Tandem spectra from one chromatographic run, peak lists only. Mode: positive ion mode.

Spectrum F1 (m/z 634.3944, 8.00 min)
          MZ    Intensity
=========================
     634.389         1000
     632.385           46
     631.377           56
     591.296           38
     569.313           48
     481.253           42
     312.295           43
     311.299          325
     284.268           95
     283.266          240
     261.131           37
     133.086           74
     111.046           46

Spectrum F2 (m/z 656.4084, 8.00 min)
          MZ    Intensity
=========================
     656.404         1000
     654.407           56
     653.897           36
     653.399           52
     636.056           53
     552.619           43
     393.219           46
     312.297           79
     311.296          299
     284.271           38
     283.265          257
     177.112           83
     133.086           64

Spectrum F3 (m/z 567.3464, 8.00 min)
          MZ    Intensity
=========================
     567.345         1000
     311.298          299
     283.263          141
     133.087           64

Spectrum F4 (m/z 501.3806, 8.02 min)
          MZ    Intensity
=========================
     501.381         1000
     283.262           51

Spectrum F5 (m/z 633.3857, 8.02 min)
          MZ    Intensity
=========================
     633.385         1000
     481.256           18
     437.236           21
     312.304           55
     311.298          167
     284.271           42
     283.266          144
     133.088           31
      89.059           17

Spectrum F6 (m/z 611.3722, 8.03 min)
          MZ    Intensity
=========================
     611.374         1000
     609.359           27
     608.356           13
     312.297           22
     311.296          113
     284.270           39
     283.265          221
     177.111           11
     133.088           38
      99.045           14
      89.062           19

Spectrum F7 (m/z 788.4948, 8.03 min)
          MZ    Intensity
=========================
     788.487         1000
     786.983           20
     786.483           43
     785.978           52
     785.478           65
     785.145           20
     481.272           27
     437.242           28
     393.215           21
     349.186           25
     312.301           84
     311.298          427
     311.253           25
     309.279           22
     287.142           26
     177.117           56
     133.085           79
      89.060           56

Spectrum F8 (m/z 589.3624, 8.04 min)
          MZ    Intensity
=========================
     589.362         1000
     587.357           11
     586.849           15
     586.354           14
     312.298            8
     311.298           41
     284.274           46
     283.267          232
     133.090           17
      99.045            7
      89.061           14

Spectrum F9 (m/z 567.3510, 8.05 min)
          MZ    Intensity
=========================
     567.350         1000
     565.346           10
     564.340           12
     311.294           30
     285.272           14
     284.270           53
     283.266          266
     133.089           11

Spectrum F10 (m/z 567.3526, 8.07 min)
          MZ    Intensity
=========================
     567.351         1000
     565.356           14
     564.845            9
     564.340           11
     419.232            9
     391.204            8
     311.298           31
     285.278            8
     284.271           56
     283.269          245
     133.087           27
      89.061           13

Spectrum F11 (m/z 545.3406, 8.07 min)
          MZ    Intensity
=========================
     545.338         1000
     542.833           12
     542.323           15
     311.298           18
     284.272           86
     283.269          315
     133.088           14

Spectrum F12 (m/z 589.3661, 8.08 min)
          MZ    Intensity
=========================
     589.366         1000
     587.360           14
     586.860           14
     586.360           15
     312.303           19
     311.300           61
     309.285           22
     284.271           43
     283.269          276
     177.114           14
     133.087           23
      89.061           21

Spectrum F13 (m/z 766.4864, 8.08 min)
          MZ    Intensity
=========================
     766.481         1000
     764.974           24
     764.458           23
     763.973           66
     763.472           91
     525.298           22
     481.270           27
     393.221           19
     313.305           21
     312.304          121
     311.302          486
     287.152           17
     243.127           20
     177.116           42
     137.064           17
     133.088           90
      89.063           42

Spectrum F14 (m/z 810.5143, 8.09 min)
          MZ    Intensity
=========================
     810.508         1000
     808.511           27
     808.007           69
     807.501           81
     569.324           17
     419.232           20
     375.206           19
     349.191           20
     331.182           24
     313.308           18
     312.303          110
     311.300          567
     243.129           21
     177.117           28
     133.090           87
      89.062           50

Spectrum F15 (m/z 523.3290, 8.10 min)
          MZ    Intensity
=========================
     523.328         1000
     521.321           14
     520.824           14
     520.324           13
     347.185           11
     285.275           14
     284.273           84
     283.270          375
      89.061           20

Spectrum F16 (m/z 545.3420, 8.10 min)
          MZ    Intensity
=========================
     545.341         1000
     543.336            9
     542.838           11
     542.336           30
     435.230            9
     311.302           15
     309.285            8
     285.278            8
     284.273           64
     283.269          251
     283.223           12
     173.088            9
     133.089           17
     111.047            9
      99.047            8
      89.061            9

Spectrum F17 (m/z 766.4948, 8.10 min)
          MZ    Intensity
=========================
     766.485         1000
     764.473           53
     763.976           89
     763.474           88
     313.301           27
     312.305          133
     311.302          626
     287.153           21
     177.115           50
     133.089           96
      89.062           54

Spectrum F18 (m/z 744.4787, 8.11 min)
          MZ    Intensity
=========================
     744.469         1000
     742.462           45
     741.966           73
     741.466           88
     313.306           22
     312.304          115
     311.300          604
     177.117           34
     133.089          153
      89.062           38

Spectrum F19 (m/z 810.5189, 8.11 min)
          MZ    Intensity
=========================
     810.510         1000
     808.510           43
     808.003           79
     807.498           77
     481.272           28
     437.247           23
     313.311           20
     312.306          139
     311.301          625
     287.155           23
     243.130           19
     177.117           44
     133.089          100
      89.063           29

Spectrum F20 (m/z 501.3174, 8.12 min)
          MZ    Intensity
=========================
     501.316         1000
     499.313           22
     498.806           26
     498.308           28
     285.280           35
     284.274          137
     283.271          623
     133.089           23
     111.047           21
     109.104           28
      89.063           19

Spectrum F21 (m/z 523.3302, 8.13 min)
          MZ    Intensity
=========================
     523.330         1000
     521.327           14
     521.273           14
     520.820           14
     520.320           17
     520.281           12
     311.303           22
     305.167           12
     285.282           14
     284.273           91
     283.271          364
     133.090           20
      89.061           11

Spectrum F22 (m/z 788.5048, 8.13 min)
          MZ    Intensity
=========================
     788.501         1000
     786.992           23
     786.493           31
     785.995           63
     785.492           68
     766.492           23
     481.275           21
     312.306          124
     311.302          634
     177.119           40
     133.089           98
      89.062           36

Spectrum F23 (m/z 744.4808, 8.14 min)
          MZ    Intensity
=========================
     744.473         1000
     742.467           39
     741.966           64
     741.464           80
     375.212           32
     331.183           26
     313.307           26
     312.304          153
     311.303          667
     177.119           54
     133.090           76
      89.062           47

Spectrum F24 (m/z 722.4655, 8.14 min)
          MZ    Intensity
=========================
     722.460         1000
     720.959           18
     720.455           28
     719.955           63
     719.450          104
     437.247           22
     331.185           27
     313.310           20
     312.306          206
     311.303          594
     287.160           24
     199.099           28
     177.116           45
     175.104           29
     137.064           31
     133.089          103
     111.046           32
      89.062           37

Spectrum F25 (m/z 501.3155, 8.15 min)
          MZ    Intensity
=========================
     501.314         1000
     499.370           79
     499.305           58
     498.809           60
     498.313           56
     419.006           74
     400.993           39
     309.288           32
     284.274          170
     283.270          945
     277.104           29
     133.093           67
      89.061           53

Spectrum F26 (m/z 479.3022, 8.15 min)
          MZ    Intensity
=========================
     479.302          918
     476.293           70
     364.183          105
     285.279           56
     284.270           99
     283.271         1000
     238.103           68
      99.045           52
      95.086           60
      89.063           64

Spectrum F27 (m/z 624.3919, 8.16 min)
          MZ    Intensity
=========================
     624.390          177
     622.042         1000
     558.027           34
     540.016           96
     477.999           35
     309.285           31

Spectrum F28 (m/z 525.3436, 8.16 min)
          MZ    Intensity
=========================
     525.343         1000
     523.831           90
     523.329          104
     522.621           18
     522.329           18
     377.223           19
     311.303           41
     284.272           79
     283.270          314
     144.078           18
     133.091           31
      89.063           24

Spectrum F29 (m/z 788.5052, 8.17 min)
          MZ    Intensity
=========================
     788.498         1000
     786.493           59
     785.989           78
     785.492           69
     312.304          172
     311.302          725
     177.115           43
     133.089          104
      89.063           45

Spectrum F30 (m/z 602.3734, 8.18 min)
          MZ    Intensity
=========================
     602.374         1000
     599.866           16
     599.363           15
     577.349            9
     479.255            8
     311.297           18
     310.287           53
     309.284          235
     133.088           16
      89.061           13

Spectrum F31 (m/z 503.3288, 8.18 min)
          MZ    Intensity
=========================
     503.328         1000
     501.815           45
     501.366           20
     501.310           66
     500.382           27
     419.000           26
     377.222           23
     285.280           22
     284.272           99
     283.268          380
     196.095           35
     133.090           18

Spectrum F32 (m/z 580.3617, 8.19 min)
          MZ    Intensity
=========================
     580.360         1000
     578.351           10
     577.848           11
     577.689           10
     577.347           18
     393.212            7
     311.294           26
     310.288           54
     309.284          234
     142.125            8
     133.087           15
      95.088            9
      89.061            9

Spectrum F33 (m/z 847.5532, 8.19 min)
          MZ    Intensity
=========================
     847.553         1000
     846.029            6
     845.521            8
     811.515            7
     810.506           12
     788.998           11
     788.498           11
     766.969            6
     766.481            8
     722.454            5
     312.301            8
     311.300           32
     284.270           22
     283.269           29
     133.089            8

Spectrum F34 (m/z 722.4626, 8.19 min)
          MZ    Intensity
=========================
     722.452         1000
     720.446           30
     719.945          102
     719.447           96
     312.304          203
     311.300          888
     177.117           47
     133.088          119
      89.061           53

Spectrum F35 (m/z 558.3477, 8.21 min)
          MZ    Intensity
=========================
     558.347         1000
     556.343            9
     555.840           16
     555.334           11
     311.300           22
     310.288           64
     309.284          259
     133.088           15
     109.103           11
      89.062           11

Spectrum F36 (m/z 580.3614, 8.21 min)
          MZ    Intensity
=========================
     580.360         1000
     578.353           10
     578.022           11
     577.684           19
     577.353           30
     311.301           16
     310.287           60
     309.284          261
     265.257           10
     142.128            8
     135.117            8
     133.087           18
     109.102           13

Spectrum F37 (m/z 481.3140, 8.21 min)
          MZ    Intensity
=========================
     481.314         1000
     479.799           40
     478.304           77
     284.273           79
     283.268          324
     133.088           33

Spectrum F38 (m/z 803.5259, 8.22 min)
          MZ    Intensity
=========================
     803.526         1000
     801.503            8
     800.496            8
     767.488            6
     766.976            7
     766.477           10
     745.466            9
     744.968           17
     744.464           13
     722.961            6
     722.455           15
     337.322            6
     313.305            6
     312.303           17
     311.300           64
     284.273           10
     283.270           35
     177.116            6

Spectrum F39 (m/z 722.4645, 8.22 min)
          MZ    Intensity
=========================
     722.454         1000
     720.439           26
     719.945          107
     719.452           69
     313.306           30
     312.305          120
     311.300          718
     243.127           26
     177.116           47
     133.089           94
      89.062           36
      87.045           23

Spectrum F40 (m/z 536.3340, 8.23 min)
          MZ    Intensity
=========================
     536.334         1000
     534.325           15
     497.291           19
     311.294           20
     310.289           87
     309.284          326
     265.249           14
     174.072           11
     135.119           12
     133.088           14
      95.085           15
      89.063           12

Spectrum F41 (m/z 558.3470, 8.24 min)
          MZ    Intensity
=========================
     558.345         1000
     555.832           18
     555.335           22
     525.301           12
     311.298           24
     310.287           68
     309.285          358
     265.259           21
     166.093           11
     133.085           21
      89.062           20

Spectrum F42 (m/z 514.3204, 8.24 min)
          MZ    Intensity
=========================
     514.320         1000
     511.812           27
     511.316           29
     363.173           19
     311.291           29
     310.293           91
     309.285          540
     133.089           27
     125.061           21
     111.123           20
      99.046           21
      89.062           45

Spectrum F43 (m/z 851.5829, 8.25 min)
          MZ    Intensity
=========================
     851.583         1000
     850.025            6
     849.564           12
     848.555           20
     847.540           10
     766.483            5
     311.300            9
     309.284           10
     284.272           28
     283.268           26
     133.088           12

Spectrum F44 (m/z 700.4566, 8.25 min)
          MZ    Intensity
=========================
     698.433           35
     697.936           75
     697.432          108
     312.303          279
     311.301         1000
     309.284           42
     177.117           32
     155.072           33
     133.087          239
      89.061           87

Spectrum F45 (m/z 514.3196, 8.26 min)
          MZ    Intensity
=========================
     514.318         1000
     511.309           25
     311.298           29
     310.287          173
     309.283          551
     265.258           28
     133.088           49
      95.088           27
      89.062           34

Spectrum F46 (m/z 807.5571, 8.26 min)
          MZ    Intensity
=========================
     807.557         1000
     805.538           15
     804.530           14
     803.521            7
     311.300           18
     285.276            6
     284.273           25
     283.268           29
     177.116            5
     133.088            6

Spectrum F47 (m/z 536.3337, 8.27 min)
          MZ    Intensity
=========================
     536.332         1000
     533.318           31
     497.288           47
     363.183           51
     311.293           37
     310.288          271
     309.284          966
     149.135           39
     133.088           41
     109.103           35
      97.104           35
      95.089           32
      89.061           60

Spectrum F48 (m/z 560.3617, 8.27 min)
          MZ    Intensity
=========================
     560.362         1000
     558.847          226
     558.346          393
     557.357           13
     311.302           29
     310.288           74
     309.284          230
     305.162           15
     283.268           13
     133.087           14
     111.047           15
      89.061           13

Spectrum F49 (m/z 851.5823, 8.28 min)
          MZ    Intensity
=========================
     851.583         1000
     850.031            8
     849.572           28
     848.557           82
     847.553           35
     767.479            8
     700.944            8
     536.348            9
     311.292            8
     310.289           32
     309.285          102
     285.274           14
     284.273           28
     283.272           48
     196.133            6
     185.123            7
     177.115           10
     133.086           12

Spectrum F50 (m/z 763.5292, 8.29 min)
          MZ    Intensity
=========================
     763.529         1000
     761.509           17
     760.494           12
     311.298           24
     309.280            6
     285.273            5
     284.271           16
     283.267           11
     133.089            7

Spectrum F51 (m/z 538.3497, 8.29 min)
          MZ    Intensity
=========================
     538.349         1000
     536.833          132
     536.335          187
     535.327           20
     497.289           34
     311.292           12
     310.290           84
     309.284          247
     166.093           19
     149.133           13
     133.088           29
      95.086           12
      89.061           13

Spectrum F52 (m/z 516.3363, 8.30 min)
          MZ    Intensity
=========================
     516.336         1000
     514.820           97
     514.319          234
     363.177           21
     311.297           21
     310.285          106
     309.284          392
     277.104           21
     133.089           30
      81.070           18

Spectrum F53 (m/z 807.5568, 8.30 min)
          MZ    Intensity
=========================
     807.557         1000
     806.008           11
     805.536           61
     804.531           72
     803.519           33
     722.455            9
     700.940            8
     311.298           13
     310.284           12
     309.283           72
     284.273           16
     283.270           20
     133.088            7

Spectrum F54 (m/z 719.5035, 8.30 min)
          MZ    Intensity
=========================
     719.504         1000
     717.486           29
     716.769           13
     716.436           19
     716.099            7
     312.303            8
     311.298           37
     309.286            7
     284.272           12
     283.270           14

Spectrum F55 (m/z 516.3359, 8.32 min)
          MZ    Intensity
=========================
     516.336         1000
     514.821          114
     514.320          191
     363.177           25
     310.289           65
     309.285          327
     135.124           23
     121.100           22

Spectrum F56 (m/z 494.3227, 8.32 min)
          MZ    Intensity
=========================
     494.322         1000
     492.306          158
     491.308           52
     310.286           80
     309.284          426
     133.087           57
      89.060           70

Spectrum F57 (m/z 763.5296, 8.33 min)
          MZ    Intensity
=========================
     763.529         1000
     761.514           79
     761.388           10
     761.136           11
     760.501           87
     759.495           11
     311.293           17
     310.284           15
     309.286           77
     284.273           21
     283.266           18
     133.088           10

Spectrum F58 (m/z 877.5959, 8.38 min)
          MZ    Intensity
=========================
     877.599         1000
     875.571           29
     874.563           71
     874.042           20
     873.638            9
     873.560           47
     873.479            7
     311.289            9
     310.286           39
     309.283           97
     199.134           53
     133.086           14

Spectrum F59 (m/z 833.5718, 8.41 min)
          MZ    Intensity
=========================
     833.572         1000
     831.541           47
     831.017           12
     830.542          112
     829.541           65
     311.290           15
     310.285           40
     309.284           99
     199.136           33
     133.091           27

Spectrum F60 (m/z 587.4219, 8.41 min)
          MZ    Intensity
=========================
     587.419         1000
     585.404          115
     558.030           70
     331.217           29
     311.302           60

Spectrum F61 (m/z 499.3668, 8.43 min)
          MZ    Intensity
=========================
     499.369         1000
     497.282          108
     496.572           57

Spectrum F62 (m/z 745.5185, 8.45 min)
          MZ    Intensity
=========================
     745.520         1000
     743.499           50
     743.451           38
     742.486           84
     310.283           25

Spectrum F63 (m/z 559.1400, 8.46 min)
          MZ    Intensity
=========================
     559.139         1000
     358.075           87
     357.075          166
     301.064          110
     299.064          118
     287.004           48
     286.012           54
     227.047           83
     225.052          101
     224.070           90
     223.069          123

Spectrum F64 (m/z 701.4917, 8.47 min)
          MZ    Intensity
=========================
     701.493         1000
     699.939           44
     699.464           38
     698.444           31
     311.296           34
     310.290           33

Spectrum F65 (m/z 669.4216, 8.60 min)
          MZ    Intensity
=========================
     669.420         1000
     667.419          193
     622.036           61
     311.302          235
     310.290           48

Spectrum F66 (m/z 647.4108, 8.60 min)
          MZ    Intensity
=========================
     647.408         1000
     645.463          104
     312.306           61
     311.294          119

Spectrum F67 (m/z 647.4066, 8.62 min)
          MZ    Intensity
=========================
     647.407         1000
     645.469           86
     644.425           27
     312.304           36
     311.300          103
     133.086           34

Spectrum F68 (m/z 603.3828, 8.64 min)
          MZ    Intensity
=========================
     603.381         1000
     601.448           18
     601.391           12
     312.301           48
     311.298          177
     177.119            8
     133.086            9

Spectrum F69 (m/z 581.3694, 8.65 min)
          MZ    Intensity
=========================
     581.367         1000
     579.356           16
     578.361            9
     312.305           42
     311.300          197
     311.241            8
     133.088           10
      89.060            8

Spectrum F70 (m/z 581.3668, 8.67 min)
          MZ    Intensity
=========================
     581.366         1000
     579.360           10
     578.351            9
     313.311            8
     312.302           41
     311.300          174
     311.255           10
     167.058            6
     149.049            6

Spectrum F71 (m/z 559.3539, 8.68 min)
          MZ    Intensity
=========================
     559.353         1000
     557.410           40
     556.846            6
     312.301           42
     311.298          213
     133.089           10
      89.062            8
      87.047            7

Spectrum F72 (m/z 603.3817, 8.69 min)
          MZ    Intensity
=========================
     603.379         1000
     601.438          203
     312.299           88
     311.298          262

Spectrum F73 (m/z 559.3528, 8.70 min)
          MZ    Intensity
=========================
     559.353         1000
     557.408           61
     556.836            7
     556.394            6
     556.344           12
     313.309            8
     312.304           61
     311.300          203
     261.133            7
     177.114            7
     133.087            9
     109.105            6
      99.045           10
      89.062            6

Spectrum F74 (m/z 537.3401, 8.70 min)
          MZ    Intensity
=========================
     537.339         1000
     535.330           15
     312.302           61
     311.300          261
     311.247            9
     133.088            9
      95.088           10
      89.062           19

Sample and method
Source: Leptospira
Mass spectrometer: maXis
Study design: Three Leptospira strains were grown in two media, a minimal medium and a medium with vitamin B12, to compare their metabolite profiles. Blanks and standard mixes were run alongside the cultures.
Strain: Paris
Method: C18 LC-MS/MS positive mode, maXis
Medium: medium with vitamin B12
Study: Leptospira-media-test
Keywords: Leptospira media
MassIVE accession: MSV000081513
